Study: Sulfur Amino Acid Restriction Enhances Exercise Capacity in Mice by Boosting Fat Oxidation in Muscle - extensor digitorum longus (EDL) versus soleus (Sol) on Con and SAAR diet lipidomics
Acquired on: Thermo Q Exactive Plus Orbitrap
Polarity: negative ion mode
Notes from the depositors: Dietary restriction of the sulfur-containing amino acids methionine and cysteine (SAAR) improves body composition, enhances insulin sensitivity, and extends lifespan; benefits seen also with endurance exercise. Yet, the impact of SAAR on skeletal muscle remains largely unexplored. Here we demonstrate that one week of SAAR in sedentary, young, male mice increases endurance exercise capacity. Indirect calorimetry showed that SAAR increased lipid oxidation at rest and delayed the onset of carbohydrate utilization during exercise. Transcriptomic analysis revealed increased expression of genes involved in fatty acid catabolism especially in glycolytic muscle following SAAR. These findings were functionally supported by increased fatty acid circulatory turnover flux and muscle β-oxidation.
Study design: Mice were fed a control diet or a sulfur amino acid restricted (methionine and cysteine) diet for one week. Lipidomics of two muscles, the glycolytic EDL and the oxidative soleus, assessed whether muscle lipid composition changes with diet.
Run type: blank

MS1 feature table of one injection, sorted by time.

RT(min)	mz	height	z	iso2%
10.99	787.622	1.7e4	-	-
11.01	476.086	4.0e4	-	-
11.01	260.816	2.7e4	-	-
11.01	313.130	2.4e4	-	-
11.01	736.223	1.4e4	-	-
11.04	451.416	4.1e4	-	-
11.04	323.189	2.3e4	-	-
11.04	269.176	2.2e4	-	-
11.04	283.228	2.2e4	-	-
11.04	267.934	2.0e4	-	-
11.04	343.213	1.9e4	-	-
11.06	548.016	4.0e4	-	-
11.06	233.924	2.1e4	-	-
11.06	251.129	2.0e4	-	-
11.06	741.619	1.8e4	-	-
11.09	539.468	2.3e4	-	-
11.09	761.917	2.3e4	-	-
11.09	292.061	2.0e4	-	-
11.09	834.604	1.9e4	-	-
11.09	215.165	1.6e4	-	-
11.09	231.124	1.6e4	-	-
11.09	427.234	1.3e4	-	-
11.11	523.473	3.9e4	-	-
11.11	489.250	3.0e4	-	-
11.11	245.895	2.0e4	-	-
11.13	758.956	3.7e4	-	-
11.13	351.290	2.9e4	-	-
11.13	587.266	2.5e4	-	-
11.13	239.872	2.3e4	-	-
11.13	222.842	2.3e4	-	-
11.13	681.980	1.9e4	-	-
11.13	593.515	1.8e4	-	-
11.13	314.946	1.5e4	-	-
11.13	923.633	1.4e4	-	-
11.16	567.499	4.2e4	1	-
11.16	651.300	3.1e4	-	-
11.16	381.231	1.7e4	-	-
11.16	438.177	1.7e4	-	-
11.18	381.337	3.1e4	-	-
11.18	297.869	2.3e4	-	-
11.18	297.170	2.0e4	-	-
11.18	467.447	2.0e4	-	-
11.18	341.924	1.8e4	-	-
11.18	240.969	1.7e4	-	-
11.18	338.861	1.3e4	-	-
11.18	238.913	1.3e4	-	-
11.21	537.489	3.2e4	-	-
11.21	706.958	2.6e4	-	-
11.21	469.283	1.7e4	-	-
11.21	371.171	1.6e4	-	-
11.21	342.920	1.4e4	-	-
11.23	522.887	2.3e4	-	-
11.23	579.499	1.8e4	-	-
11.23	395.353	1.7e4	-	-
11.23	823.625	1.7e4	-	-
11.25	255.367	5.2e4	-	-
11.25	563.505	4.5e4	1	-
11.25	381.174	3.8e4	-	-
11.25	366.226	3.3e4	-	-
11.25	742.665	3.0e4	-	-
11.25	215.129	2.8e4	-	-
11.25	446.084	2.4e4	-	-
11.25	502.102	2.3e4	-	-
11.25	580.395	2.2e4	-	-
11.25	538.492	1.9e4	-	-
11.25	566.894	1.9e4	-	-
11.25	504.099	1.8e4	-	-
11.25	380.906	1.6e4	-	-
11.25	600.485	1.5e4	-	-
11.25	374.855	1.5e4	-	-
11.28	527.257	5.7e4	-	-
11.28	440.884	3.2e4	-	-
11.28	341.205	2.8e4	-	-
11.28	527.395	2.3e4	-	-
11.28	419.283	2.2e4	-	-
11.28	736.209	1.9e4	-	-
11.28	331.177	1.5e4	-	-
11.30	604.495	4.2e4	-	-
11.30	679.633	2.3e4	-	-
11.30	280.903	2.3e4	-	-
11.30	423.112	2.3e4	-	-
11.30	812.590	2.1e4	-	-
11.30	241.072	1.8e4	-	-
11.30	503.229	1.7e4	-	-
11.32	395.317	2.3e4	-	-
11.32	463.416	1.6e4	-	-
11.32	650.950	1.6e4	-	-
11.32	736.229	1.5e4	-	-
11.32	201.904	1.4e4	-	-
11.35	299.866	2.0e4	-	-
11.35	969.861	2.0e4	-	-
11.35	464.287	1.8e4	-	-
11.35	684.598	1.4e4	-	-
11.37	490.302	3.5e4	-	-
11.37	293.248	3.3e4	-	-
11.37	225.025	3.1e4	-	-
11.37	353.306	2.8e4	-	-
11.37	313.079	2.3e4	-	-
11.37	719.345	2.0e4	-	-
11.37	253.145	1.9e4	-	-
11.37	484.891	1.8e4	-	-
11.37	382.971	1.7e4	-	-
11.37	498.171	1.6e4	-	-
11.37	351.291	1.4e4	-	-
11.40	224.028	3.3e4	-	-
11.40	558.437	2.3e4	-	-
11.40	215.010	1.9e4	-	-
11.40	235.134	1.8e4	-	-
11.40	761.309	1.6e4	-	-
11.40	585.399	1.4e4	-	-
11.40	200.859	1.4e4	-	-
11.40	762.934	1.2e4	-	-
11.42	528.427	3.1e4	-	-
11.42	501.408	2.3e4	-	-
11.42	242.873	1.9e4	-	-
11.42	361.910	1.6e4	-	-
11.42	553.875	1.6e4	-	-
11.42	651.557	1.5e4	-	-
11.42	300.968	1.3e4	-	-
11.44	479.255	2.0e4	-	-
11.44	276.932	1.6e4	-	-
11.44	463.234	1.6e4	-	-
11.47	758.963	3.5e4	-	-
11.47	687.570	3.1e4	-	-
11.47	269.176	1.5e4	-	-
11.47	821.645	1.4e4	-	-
11.47	451.416	1.4e4	-	-
11.49	663.969	2.0e4	-	-
11.49	302.928	1.8e4	-	-
11.49	255.160	1.8e4	-	-
11.49	690.543	1.7e4	-	-
11.49	267.197	1.5e4	-	-
11.49	329.124	1.3e4	-	-
11.49	704.964	1.2e4	-	-
11.52	535.473	3.8e4	1	-
11.52	425.364	2.0e4	-	-
11.52	277.217	1.6e4	-	-
11.52	469.283	1.4e4	-	-
11.54	269.390	2.8e4	-	-
11.54	753.577	2.3e4	-	-
11.54	731.595	2.1e4	-	-
11.54	493.372	2.0e4	-	-
11.54	761.391	2.0e4	-	-
11.54	378.946	1.4e4	-	-
11.54	597.401	1.3e4	-	-
11.56	283.119	2.5e4	-	-
11.56	269.103	2.3e4	-	-
11.56	331.140	2.0e4	-	-
11.56	237.077	1.8e4	-	-
11.56	215.165	1.6e4	-	-
11.56	313.175	1.5e4	-	-
11.56	285.171	1.5e4	-	-
11.56	259.999	1.3e4	-	-
11.59	336.291	2.6e4	-	-
11.59	283.228	1.5e4	-	-
11.59	287.150	1.5e4	-	-
11.61	304.935	2.0e4	-	-
11.61	395.353	1.8e4	-	-
11.61	253.108	1.7e4	-	-
11.61	507.354	1.5e4	-	-
11.64	467.411	4.1e4	-	-
11.64	441.264	1.6e4	-	-
11.64	229.072	1.5e4	-	-
11.64	281.139	1.4e4	-	-
11.64	206.906	1.3e4	-	-
11.66	248.080	2.3e4	-	-
11.66	299.113	1.8e4	-	-
11.66	656.511	1.8e4	-	-
11.66	409.332	1.6e4	-	-
11.66	399.275	1.4e4	-	-
11.66	362.982	1.4e4	-	-
11.66	344.986	1.2e4	-	-
11.68	479.447	5.6e4	1	-
11.68	593.515	4.0e4	1	-
11.68	341.966	2.4e4	-	-
11.68	455.166	2.3e4	-	-
11.68	383.353	2.0e4	-	-
11.68	292.062	1.5e4	-	-
11.68	401.218	1.5e4	-	-
11.68	383.144	1.4e4	-	-
11.68	213.015	1.3e4	-	-
11.68	338.862	1.3e4	-	-
11.71	567.297	3.1e4	-	-
11.71	257.176	3.0e4	-	-
11.71	241.072	1.7e4	-	-
11.71	734.937	1.6e4	-	-
11.71	572.454	1.5e4	-	-
11.71	343.176	1.4e4	-	-
11.71	440.949	1.4e4	-	-
11.73	623.526	3.2e4	-	-
11.73	565.520	2.0e4	-	-
11.73	200.859	1.8e4	-	-
11.73	511.437	1.7e4	-	-
11.73	759.952	1.6e4	-	-
11.73	755.653	1.5e4	-	-
11.73	371.171	1.5e4	-	-
11.75	302.928	1.7e4	-	-
11.75	342.921	1.4e4	-	-
11.75	695.631	1.1e4	-	-
11.78	343.213	1.8e4	-	-
